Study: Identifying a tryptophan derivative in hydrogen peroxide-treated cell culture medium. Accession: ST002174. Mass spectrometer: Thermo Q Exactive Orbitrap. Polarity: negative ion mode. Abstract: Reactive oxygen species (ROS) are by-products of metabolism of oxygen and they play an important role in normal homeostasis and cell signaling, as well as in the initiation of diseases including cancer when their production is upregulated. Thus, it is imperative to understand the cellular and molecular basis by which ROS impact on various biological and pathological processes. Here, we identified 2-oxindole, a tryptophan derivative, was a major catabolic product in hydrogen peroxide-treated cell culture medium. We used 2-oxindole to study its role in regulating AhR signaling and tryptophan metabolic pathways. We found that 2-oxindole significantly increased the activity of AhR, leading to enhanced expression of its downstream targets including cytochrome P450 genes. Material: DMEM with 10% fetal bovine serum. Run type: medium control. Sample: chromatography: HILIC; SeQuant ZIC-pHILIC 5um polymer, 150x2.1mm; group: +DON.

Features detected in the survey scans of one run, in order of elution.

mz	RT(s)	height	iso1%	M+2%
298.9136	276	5.3e4	-	-
190.0537	276	4.1e4	-	-
162.0553	276	4.1e4	-	-
91.0389	276	3.4e4	-	-
220.9359	276	3.1e4	-	-
141.9228	276	3.0e4	-	-
178.0265	276	2.9e4	-	-
106.0597	282	2.3e5	-	-
184.9673	283	4.3e4	-	-
357.0622	283	3.5e4	-	-
150.0343	283	2.9e4	-	-
126.9348	283	2.7e4	-	-
242.0127	285	2.3e4	-	-
185.0826	286	1.8e5	-	-
199.0732	286	1.6e5	-	-
143.0353	286	1.3e5	-	-
107.0552	286	1.1e5	-	-
107.0155	286	9.3e4	-	-
257.1156	286	7.4e4	-	-
197.0575	286	7.1e4	-	-
197.0827	286	6.0e4	-	-
215.1046	286	5.9e4	-	-
151.0697	286	5.7e4	-	-
177.0411	286	5.6e4	-	-
270.1110	286	5.6e4	-	-
267.1001	286	5.1e4	-	-
137.0822	286	4.2e4	-	-
244.1202	286	4.0e4	-	-
228.1000	286	3.8e4	-	-
212.0574	286	3.7e4	-	-
278.1161	286	3.6e4	-	-
199.0984	286	3.5e4	-	-
150.0493	286	3.5e4	-	-
245.1155	286	3.4e4	-	-
258.1108	286	3.0e4	-	-
208.0627	286	3.0e4	-	-
226.0924	286	2.7e4	-	-
156.0307	286	2.6e4	-	-
135.0189	286	2.6e4	-	-
109.0601	286	2.6e4	-	-
129.0448	286	2.6e4	-	-
166.0977	286	2.6e4	-	-
132.0832	286	2.6e4	-	-
170.0815	286	2.5e4	-	-
141.0197	286	2.5e4	-	-
267.1112	286	2.5e4	-	-
118.0036	286	2.4e4	-	-
221.1039	286	2.3e4	-	-
178.0978	286	2.3e4	-	-
206.1042	286	2.3e4	-	-
279.1114	286	2.2e4	-	-
227.0933	286	2.2e4	-	-
176.0379	288	7.9e4	-	-
105.0585	288	5.7e4	-	-
121.0589	288	5.5e4	-	-
112.0505	288	5.5e4	-	-
232.0837	288	4.7e4	-	-
93.0277	288	4.0e4	-	-
178.0808	288	3.7e4	-	-
143.0816	288	3.5e4	-	-
254.1159	288	3.4e4	-	-
276.9317	288	3.4e4	-	-
101.0346	288	3.1e4	-	-
145.0590	288	2.7e4	-	-
232.1201	288	2.6e4	-	-
203.1045	288	2.4e4	-	-
247.0947	288	2.3e4	-	-
238.1090	288	2.2e4	-	-
254.1047	288	2.2e4	-	-
173.0654	289	3.8e4	-	-
111.0382	289	3.2e4	-	-
203.0680	289	3.2e4	-	-
259.0950	289	3.0e4	-	-
205.1090	289	3.0e4	-	-
294.1113	289	2.6e4	-	-
120.0319	289	2.4e4	-	-
280.1318	289	2.2e4	-	-
107.0602	290	2.8e4	-	-
91.0056	290	2.3e4	-	-
106.0204	291	2.5e5	-	-
258.9211	291	5.9e4	-	-
201.1239	291	2.7e4	-	-
186.1128	293	1.9e5	-	-
155.0704	293	5.3e4	-	-
268.0953	293	3.5e4	-	-
230.0681	293	2.8e4	-	-
188.0651	293	2.6e4	-	-
271.1315	293	2.5e4	-	-
283.1315	293	2.4e4	-	-
263.1052	293	2.2e4	-	-
273.1107	294	2.7e4	-	-
106.0199	295	2.6e5	-	-
107.0150	298	1.0e5	-	-
119.0352	298	7.6e4	-	-
105.9806	298	3.5e4	-	-
83.0102	298	2.9e4	-	-
83.0433	298	2.8e4	-	-
106.0600	299	2.3e5	-	-
127.0026	299	3.1e4	-	-
107.0158	302	5.8e4	-	-
